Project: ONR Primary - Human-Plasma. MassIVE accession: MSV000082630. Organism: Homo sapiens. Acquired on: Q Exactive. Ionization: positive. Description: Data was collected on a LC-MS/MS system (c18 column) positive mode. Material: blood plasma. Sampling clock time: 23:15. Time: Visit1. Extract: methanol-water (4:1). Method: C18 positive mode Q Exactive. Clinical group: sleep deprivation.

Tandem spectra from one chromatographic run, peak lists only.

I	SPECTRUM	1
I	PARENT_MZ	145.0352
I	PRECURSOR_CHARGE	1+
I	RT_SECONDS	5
No.;Ion m/z;norm. int.
1;122.019;100
2;84.960;40
3;97.008;12
4;102.970;11
5;121.966;7
6;120.981;2
7;56.965;2
8;123.023;1
$$$$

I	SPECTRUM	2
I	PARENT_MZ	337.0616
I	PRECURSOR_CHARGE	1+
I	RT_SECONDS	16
No.;Ion m/z;norm. int.
1;337.061;100
2;204.024;28
3;279.056;18
4;132.003;16
5;203.076;13
6;175.045;9
7;217.056;7
8;138.053;7
9;247.067;7
10;221.087;6
11;178.008;6
12;233.051;6
13;146.019;6
14;160.035;4
15;164.029;3
16;62.982;3
17;80.948;3
18;261.045;3
$$$$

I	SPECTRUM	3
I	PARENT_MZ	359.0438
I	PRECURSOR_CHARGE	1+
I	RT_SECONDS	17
No.;Ion m/z;norm. int.
1;359.044;100
2;269.048;50
3;199.990;19
4;287.059;17
5;301.038;14
6;204.024;13
7;257.048;9
8;132.003;9
9;62.982;9
10;255.033;8
11;138.052;5
12;315.053;5
13;226.006;4
14;134.019;4
15;146.019;4
16;160.034;3
17;80.948;3
18;243.032;2
$$$$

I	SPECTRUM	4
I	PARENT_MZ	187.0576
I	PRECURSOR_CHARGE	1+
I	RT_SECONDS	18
No.;Ion m/z;norm. int.
1;175.031;100
2;139.039;46
3;166.026;19
4;187.057;16
5;152.029;13
6;148.044;11
7;56.965;10
8;130.034;7
9;125.041;5
10;141.102;4
11;161.034;4
12;176.034;3
13;98.060;3
14;108.039;3
15;168.101;3
16;172.952;2
17;70.065;2
18;124.034;2
$$$$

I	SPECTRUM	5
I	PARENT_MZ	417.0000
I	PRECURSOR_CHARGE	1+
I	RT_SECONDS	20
No.;Ion m/z;norm. int.
1;381.026;100
2;199.990;34
3;80.948;23
4;255.032;7
5;359.045;7
6;226.046;7
7;382.030;6
8;91.912;6
9;337.037;6
10;257.048;5
11;82.945;4
12;326.657;4
13;83.061;4
14;161.950;4
15;94.934;4
16;235.150;4
$$$$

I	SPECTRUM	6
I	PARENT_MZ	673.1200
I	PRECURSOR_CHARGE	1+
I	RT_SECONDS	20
No.;Ion m/z;norm. int.
1;337.061;100
2;315.079;56
3;381.026;39
4;204.024;7
5;80.948;5
6;139.015;4
7;199.990;4
8;225.095;4
9;125.104;4
10;70.969;4
11;143.857;3
12;111.992;3
13;59.912;3
$$$$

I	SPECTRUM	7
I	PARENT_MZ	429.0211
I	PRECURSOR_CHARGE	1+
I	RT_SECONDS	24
No.;Ion m/z;norm. int.
1;331.044;100
2;287.055;62
3;243.065;29
4;225.055;25
5;305.065;23
6;269.044;16
7;261.076;8
8;199.076;7
9;349.057;4
10;56.965;4
11;332.049;4
12;201.054;4
13;217.086;3
14;249.076;3
15;215.071;3
16;125.107;3
17;231.066;2
18;164.023;2
$$$$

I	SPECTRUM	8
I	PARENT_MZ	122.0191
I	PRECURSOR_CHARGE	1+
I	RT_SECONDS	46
No.;Ion m/z;norm. int.
1;122.019;100
2;97.008;27
3;84.960;10
4;78.997;3
5;99.003;3
6;104.009;2
7;95.049;1
8;102.970;1
9;120.023;1
10;79.054;1
11;95.061;1
12;67.005;1
$$$$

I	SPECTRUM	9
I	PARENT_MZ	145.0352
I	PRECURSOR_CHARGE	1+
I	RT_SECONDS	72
No.;Ion m/z;norm. int.
1;122.019;100
2;84.960;28
3;118.065;22
4;97.007;11
5;102.970;9
6;120.981;3
7;78.997;2
8;85.963;1
9;91.054;1
10;121.001;1
11;56.965;1
$$$$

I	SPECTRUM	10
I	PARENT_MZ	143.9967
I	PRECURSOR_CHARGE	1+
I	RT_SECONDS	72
No.;Ion m/z;norm. int.
1;84.960;100
2;120.024;29
3;122.019;26
4;102.970;26
5;120.981;15
6;97.008;10
7;143.997;1
8;71.952;1
9;56.965;1
10;98.096;1
11;78.997;1
$$$$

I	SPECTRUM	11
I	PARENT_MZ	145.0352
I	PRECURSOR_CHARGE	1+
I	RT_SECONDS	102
No.;Ion m/z;norm. int.
1;122.019;100
2;84.960;31
3;97.008;10
4;102.970;7
5;120.981;2
6;145.035;2
7;121.967;2
8;104.008;1
9;56.965;1
10;118.065;1
11;136.923;1
12;123.023;1
13;135.008;1
14;134.910;1
$$$$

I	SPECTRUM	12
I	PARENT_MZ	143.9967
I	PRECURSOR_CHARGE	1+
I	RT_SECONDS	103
No.;Ion m/z;norm. int.
1;84.960;100
2;120.023;29
3;122.019;28
4;102.970;25
5;120.981;12
6;97.008;10
7;102.013;3
8;121.027;2
$$$$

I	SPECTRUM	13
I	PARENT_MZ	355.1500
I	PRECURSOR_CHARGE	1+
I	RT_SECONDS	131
No.;Ion m/z;norm. int.
1;295.115;100
2;190.123;35
3;295.009;6
4;256.279;6
5;227.025;6
6;68.951;5
$$$$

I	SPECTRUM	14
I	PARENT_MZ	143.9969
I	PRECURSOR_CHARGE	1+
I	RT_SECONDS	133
No.;Ion m/z;norm. int.
1;84.960;100
2;120.024;39
3;122.019;35
4;102.970;25
5;97.008;15
6;120.981;12
7;78.997;3
8;134.012;3
9;143.997;2
10;56.965;2
11;121.966;2
12;102.013;2
13;102.947;1
$$$$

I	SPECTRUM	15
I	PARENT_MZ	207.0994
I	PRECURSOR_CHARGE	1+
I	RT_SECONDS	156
No.;Ion m/z;norm. int.
1;207.099;100
2;84.960;99
3;143.997;28
4;102.970;24
5;149.059;9
6;125.986;9
7;120.981;7
8;165.114;6
$$$$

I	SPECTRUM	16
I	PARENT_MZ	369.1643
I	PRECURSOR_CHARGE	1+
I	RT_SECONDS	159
No.;Ion m/z;norm. int.
1;309.131;100
2;204.138;15
3;309.097;7
4;309.166;4
5;108.030;3
6;147.817;3
$$$$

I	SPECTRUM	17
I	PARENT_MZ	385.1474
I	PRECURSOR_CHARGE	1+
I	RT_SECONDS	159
No.;Ion m/z;norm. int.
1;385.147;100
2;220.134;23
3;354.276;3
4;172.080;3
5;355.413;3
6;246.777;3
7;283.978;3
8;78.014;3
$$$$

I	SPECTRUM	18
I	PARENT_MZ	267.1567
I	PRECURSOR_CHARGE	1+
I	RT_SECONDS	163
No.;Ion m/z;norm. int.
1;267.157;100
2;225.969;66
3;117.057;24
4;143.073;13
5;224.973;12
6;224.787;3
7;162.021;3
8;182.927;3
9;67.015;2
$$$$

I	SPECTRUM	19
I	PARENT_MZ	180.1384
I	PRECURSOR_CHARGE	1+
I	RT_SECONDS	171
No.;Ion m/z;norm. int.
1;180.138;100
2;56.965;97
3;116.002;53
4;134.012;51
5;97.991;43
6;116.972;34
7;113.964;8
8;166.078;7
9;155.975;5
10;148.962;4
11;157.029;4
12;152.024;4
13;90.948;4
14;139.988;4
15;123.068;4
16;55.059;3
$$$$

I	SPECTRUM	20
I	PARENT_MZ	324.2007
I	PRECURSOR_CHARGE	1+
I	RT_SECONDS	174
No.;Ion m/z;norm. int.
1;264.168;100
2;324.201;80
3;221.163;32
4;118.028;7
5;240.926;7
6;225.769;6
7;102.976;6
8;91.911;6
9;93.063;6
10;71.904;5
$$$$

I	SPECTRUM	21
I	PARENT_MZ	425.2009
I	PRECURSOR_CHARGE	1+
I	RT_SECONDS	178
No.;Ion m/z;norm. int.
1;425.201;100
2;365.169;83
3;322.163;19
4;366.171;5
5;239.890;3
6;75.017;2
7;84.094;2
8;78.012;2
$$$$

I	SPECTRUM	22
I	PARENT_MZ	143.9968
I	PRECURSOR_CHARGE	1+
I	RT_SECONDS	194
No.;Ion m/z;norm. int.
1;84.960;100
2;122.019;46
3;120.023;41
4;102.970;25
5;97.008;14
6;120.981;11
7;88.023;6
8;56.965;5
9;79.018;5
10;121.966;2
11;102.013;1
12;60.958;1
13;138.991;1
14;125.985;1
$$$$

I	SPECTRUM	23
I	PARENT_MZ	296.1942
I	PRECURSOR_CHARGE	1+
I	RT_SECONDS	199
No.;Ion m/z;norm. int.
1;236.162;100
2;232.928;38
3;250.939;21
4;222.944;5
5;214.919;4
6;204.933;4
7;176.938;4
8;84.960;3
9;257.188;3
10;91.914;3
$$$$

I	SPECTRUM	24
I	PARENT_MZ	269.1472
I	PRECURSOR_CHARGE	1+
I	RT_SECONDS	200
No.;Ion m/z;norm. int.
1;209.114;100
2;80.948;13
3;114.896;7
4;201.046;7
5;51.899;5
$$$$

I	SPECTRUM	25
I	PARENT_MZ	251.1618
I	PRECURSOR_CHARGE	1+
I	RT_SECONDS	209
No.;Ion m/z;norm. int.
1;251.161;100
2;229.074;8
3;91.912;6
4;111.908;5
5;108.096;5
6;52.942;5
7;54.955;4
$$$$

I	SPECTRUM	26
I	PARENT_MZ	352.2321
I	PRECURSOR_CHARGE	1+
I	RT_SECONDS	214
No.;Ion m/z;norm. int.
1;352.232;100
2;292.199;94
3;249.193;39
4;293.201;6
5;250.197;3
6;83.022;1
$$$$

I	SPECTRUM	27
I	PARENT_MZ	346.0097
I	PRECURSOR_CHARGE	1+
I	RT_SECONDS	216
No.;Ion m/z;norm. int.
1;112.099;100
2;70.065;16
3;302.018;11
4;72.937;10
5;90.948;10
6;313.897;7
7;114.935;7
8;286.196;7
9;70.917;7
10;101.866;6
11;69.938;6
$$$$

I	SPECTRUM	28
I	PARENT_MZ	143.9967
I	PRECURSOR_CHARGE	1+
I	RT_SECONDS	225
No.;Ion m/z;norm. int.
1;84.960;100
2;122.019;46
3;120.024;32
4;102.970;24
5;79.018;12
6;120.981;11
7;97.008;10
8;88.023;6
9;56.965;5
10;121.966;4
11;60.958;4
12;134.012;2
13;70.013;1
14;116.002;1
15;71.952;1
16;98.096;1
$$$$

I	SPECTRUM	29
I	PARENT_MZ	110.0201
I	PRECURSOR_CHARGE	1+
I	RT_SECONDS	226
No.;Ion m/z;norm. int.
1;87.004;100
2;67.055;15
3;96.009;11
4;81.070;4
5;91.910;2
6;100.024;2
7;105.003;2
8;77.999;2
9;91.054;2
10;54.007;2
$$$$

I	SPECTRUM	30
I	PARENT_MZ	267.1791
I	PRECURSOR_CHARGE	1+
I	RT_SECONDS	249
No.;Ion m/z;norm. int.
1;267.179;100
2;207.147;26
3;83.022;18
4;225.112;1
5;208.150;1
6;220.904;1
7;146.978;1
8;180.008;1
$$$$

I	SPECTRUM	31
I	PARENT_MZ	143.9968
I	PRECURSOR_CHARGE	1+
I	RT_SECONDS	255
No.;Ion m/z;norm. int.
1;84.960;100
2;122.019;66
3;120.023;37
4;79.018;31
5;102.970;26
6;88.023;19
7;97.008;15
8;120.981;14
9;121.966;6
10;56.965;5
11;60.958;3
12;134.012;2
13;102.013;2
14;78.997;2
15;97.028;2
16;70.013;2
17;54.960;1
$$$$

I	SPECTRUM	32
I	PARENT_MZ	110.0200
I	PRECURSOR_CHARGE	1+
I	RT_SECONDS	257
No.;Ion m/z;norm. int.
1;87.004;100
2;96.009;12
3;67.055;10
4;81.070;4
5;72.937;4
6;90.947;3
7;97.009;2
8;93.070;2
9;105.004;2
10;77.999;2
11;69.045;2
12;69.070;2
13;82.074;2
14;55.055;2
15;57.910;1
16;54.941;1
$$$$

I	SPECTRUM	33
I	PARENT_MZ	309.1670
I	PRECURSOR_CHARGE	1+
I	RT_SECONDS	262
No.;Ion m/z;norm. int.
1;290.212;100
2;309.167;99
3;262.217;70
4;291.212;21
5;60.070;16
6;108.059;14
7;56.027;14
$$$$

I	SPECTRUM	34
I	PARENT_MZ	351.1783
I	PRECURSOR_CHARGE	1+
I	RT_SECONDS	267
No.;Ion m/z;norm. int.
1;351.178;100
2;174.811;6
3;222.881;6
4;222.859;6
5;91.910;6
6;80.111;5
7;53.939;5
8;51.928;5
$$$$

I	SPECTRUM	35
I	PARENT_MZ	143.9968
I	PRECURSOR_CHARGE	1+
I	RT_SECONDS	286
No.;Ion m/z;norm. int.
1;84.960;100
2;122.019;61
3;121.966;52
4;79.018;49
5;88.023;45
6;120.023;37
7;102.970;27
8;120.981;13
9;97.008;13
10;62.930;10
11;56.965;9
12;60.958;7
13;120.965;3
14;103.955;3
15;70.013;3
16;116.002;3
17;71.952;2
18;78.997;1
$$$$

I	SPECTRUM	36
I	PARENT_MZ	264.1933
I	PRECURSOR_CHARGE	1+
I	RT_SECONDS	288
No.;Ion m/z;norm. int.
1;264.193;100
2;232.133;36
3;84.960;8
4;221.246;6
5;90.982;6
6;61.046;6
$$$$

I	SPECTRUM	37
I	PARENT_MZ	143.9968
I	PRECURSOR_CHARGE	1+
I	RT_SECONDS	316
No.;Ion m/z;norm. int.
1;84.960;100
2;79.018;100
3;121.966;91
4;88.023;78
5;122.019;65
6;120.024;27
7;102.970;26
8;62.929;18
9;56.965;15
10;120.981;14
11;70.013;12
12;97.008;11
13;120.965;10
14;103.955;10
15;60.958;4
16;81.014;2
17;94.022;2
18;52.029;1
$$$$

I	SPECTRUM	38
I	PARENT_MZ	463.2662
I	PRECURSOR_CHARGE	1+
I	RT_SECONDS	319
No.;Ion m/z;norm. int.
1;463.265;100
2;191.106;6
3;141.018;5
4;205.123;4
5;347.924;4
6;349.278;4
7;458.967;3
8;141.988;3
9;281.738;3
$$$$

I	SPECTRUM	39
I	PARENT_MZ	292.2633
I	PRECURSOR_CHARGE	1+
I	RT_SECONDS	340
No.;Ion m/z;norm. int.
1;292.263;100
2;132.065;22
3;160.061;21
$$$$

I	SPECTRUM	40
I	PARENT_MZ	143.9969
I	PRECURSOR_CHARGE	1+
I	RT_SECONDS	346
No.;Ion m/z;norm. int.
1;84.960;100
2;121.966;95
3;79.018;82
4;88.023;65
5;122.019;63
6;102.970;28
7;120.024;24
8;62.929;17
9;56.965;16
10;120.981;14
11;120.965;13
12;103.956;12
13;97.008;10
14;60.958;4
15;70.013;4
16;134.012;3
$$$$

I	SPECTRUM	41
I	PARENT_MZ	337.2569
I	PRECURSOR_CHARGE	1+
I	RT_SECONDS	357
No.;Ion m/z;norm. int.
1;337.258;100
2;83.022;16
3;277.226;10
4;80.948;2
5;79.065;1
6;148.909;1
7;235.950;1
$$$$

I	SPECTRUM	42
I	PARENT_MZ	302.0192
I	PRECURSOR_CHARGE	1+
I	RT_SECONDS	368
No.;Ion m/z;norm. int.
1;112.099;100
2;70.065;20
3;302.018;12
4;72.938;7
5;243.007;6
6;256.883;6
7;116.951;5
8;156.090;5
9;90.947;4
10;130.966;4
11;217.027;4
12;111.091;4
13;71.929;4
14;101.963;3
15;214.989;3
$$$$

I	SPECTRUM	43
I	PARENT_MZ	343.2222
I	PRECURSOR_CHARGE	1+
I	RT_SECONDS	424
No.;Ion m/z;norm. int.
1;343.222;100
2;112.099;24
3;302.020;12
4;70.065;4
5;187.086;4
6;318.038;3
7;137.906;3
8;217.022;3
$$$$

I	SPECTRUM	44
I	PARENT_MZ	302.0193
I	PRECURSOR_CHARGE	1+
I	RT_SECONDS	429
No.;Ion m/z;norm. int.
1;112.099;100
2;70.065;18
3;90.948;15
4;72.937;12
5;302.018;11
6;116.951;11
7;256.882;9
8;71.930;9
9;99.948;8
10;157.006;5
11;130.966;4
12;132.945;4
13;97.076;4
14;99.092;4
15;114.935;4
16;134.961;3
17;111.092;3
18;243.007;3
$$$$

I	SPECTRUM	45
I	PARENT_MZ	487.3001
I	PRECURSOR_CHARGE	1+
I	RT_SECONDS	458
No.;Ion m/z;norm. int.
1;375.172;100
2;319.109;52
3;263.046;45
4;57.070;31
5;451.302;24
6;431.234;18
7;376.175;4
8;116.928;2
$$$$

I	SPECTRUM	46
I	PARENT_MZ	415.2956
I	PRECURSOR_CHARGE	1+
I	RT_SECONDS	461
No.;Ion m/z;norm. int.
1;376.318;100
2;377.322;67
3;378.324;17
4;119.086;11
5;402.826;3
6;379.324;2
7;91.913;2
8;191.042;2
9;76.918;2
10;51.080;1
$$$$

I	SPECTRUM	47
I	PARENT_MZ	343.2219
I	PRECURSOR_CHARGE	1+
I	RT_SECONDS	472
No.;Ion m/z;norm. int.
1;112.099;100
2;343.222;99
3;302.019;46
4;70.065;9
5;267.151;7
6;164.873;6
7;54.036;5
8;70.992;5
9;77.928;5
$$$$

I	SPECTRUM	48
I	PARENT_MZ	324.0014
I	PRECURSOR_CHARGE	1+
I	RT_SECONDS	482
No.;Ion m/z;norm. int.
1;264.988;100
2;324.001;32
3;198.953;23
4;107.058;23
5;196.998;22
6;158.959;10
7;251.980;8
8;212.969;8
9;290.861;7
10;112.930;7
11;58.089;5
$$$$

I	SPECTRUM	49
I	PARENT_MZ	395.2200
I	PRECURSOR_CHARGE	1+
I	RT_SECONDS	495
No.;Ion m/z;norm. int.
1;331.178;100
2;189.006;79
3;174.990;71
4;349.189;53
5;173.010;45
6;177.006;39
7;116.972;36
8;158.995;35
9;313.166;31
10;131.000;29
11;330.180;27
12;145.016;23
13;187.026;19
14;116.985;19
15;203.021;19
16;209.083;19
17;191.021;18
18;170.995;18
$$$$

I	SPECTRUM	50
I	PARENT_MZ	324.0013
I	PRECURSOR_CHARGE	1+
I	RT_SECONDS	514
No.;Ion m/z;norm. int.
1;264.988;100
2;198.954;26
3;324.001;16
4;239.009;12
5;238.002;12
6;282.997;11
7;196.997;11
8;80.948;9
9;181.951;8
10;249.246;7
11;78.891;6
12;78.005;6
$$$$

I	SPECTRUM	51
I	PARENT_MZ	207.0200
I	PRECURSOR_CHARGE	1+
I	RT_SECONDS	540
No.;Ion m/z;norm. int.
1;115.964;100
2;133.975;37
3;184.002;14
4;165.114;10
5;165.991;7
6;116.972;6
7;156.990;4
8;124.087;4
9;148.087;4
10;80.948;4
11;113.964;3
12;138.980;3
13;131.974;2
14;190.097;1
15;83.061;1
16;116.053;1
17;166.098;1
18;107.060;1
$$$$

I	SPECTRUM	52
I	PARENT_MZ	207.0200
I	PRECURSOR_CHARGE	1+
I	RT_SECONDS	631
No.;Ion m/z;norm. int.
1;115.964;100
2;133.975;38
3;184.001;14
4;165.991;8
5;116.972;5
6;156.990;4
7;84.946;2
$$$$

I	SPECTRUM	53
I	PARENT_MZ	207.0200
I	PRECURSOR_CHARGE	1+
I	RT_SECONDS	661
No.;Ion m/z;norm. int.
1;115.964;100
2;133.975;37
3;184.001;11
4;165.991;6
5;116.972;6
6;156.991;5
$$$$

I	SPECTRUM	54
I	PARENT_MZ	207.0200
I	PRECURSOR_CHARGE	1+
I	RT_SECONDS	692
No.;Ion m/z;norm. int.
1;115.964;100
2;133.975;38
3;184.001;11
4;165.991;7
5;116.972;5
6;156.990;5
7;138.980;2
8;142.975;1
9;102.956;1
$$$$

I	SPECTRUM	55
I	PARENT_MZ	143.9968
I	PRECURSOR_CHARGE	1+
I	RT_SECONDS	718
No.;Ion m/z;norm. int.
1;79.018;100
2;84.960;95
3;88.023;81
4;121.966;73
5;120.965;30
6;122.019;28
7;102.970;24
8;56.965;18
9;120.980;13
10;62.929;11
11;70.013;11
12;120.023;10
13;97.008;8
14;60.958;8
15;116.972;6
16;103.956;6
17;61.928;4
18;119.968;4
$$$$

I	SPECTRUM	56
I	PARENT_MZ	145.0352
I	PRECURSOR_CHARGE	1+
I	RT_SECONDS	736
No.;Ion m/z;norm. int.
1;122.019;100
2;121.966;35
3;84.960;27
4;97.008;8
5;102.970;8
6;62.929;6
7;120.981;3
8;103.956;3
9;104.009;1
10;145.036;1
11;126.956;1
$$$$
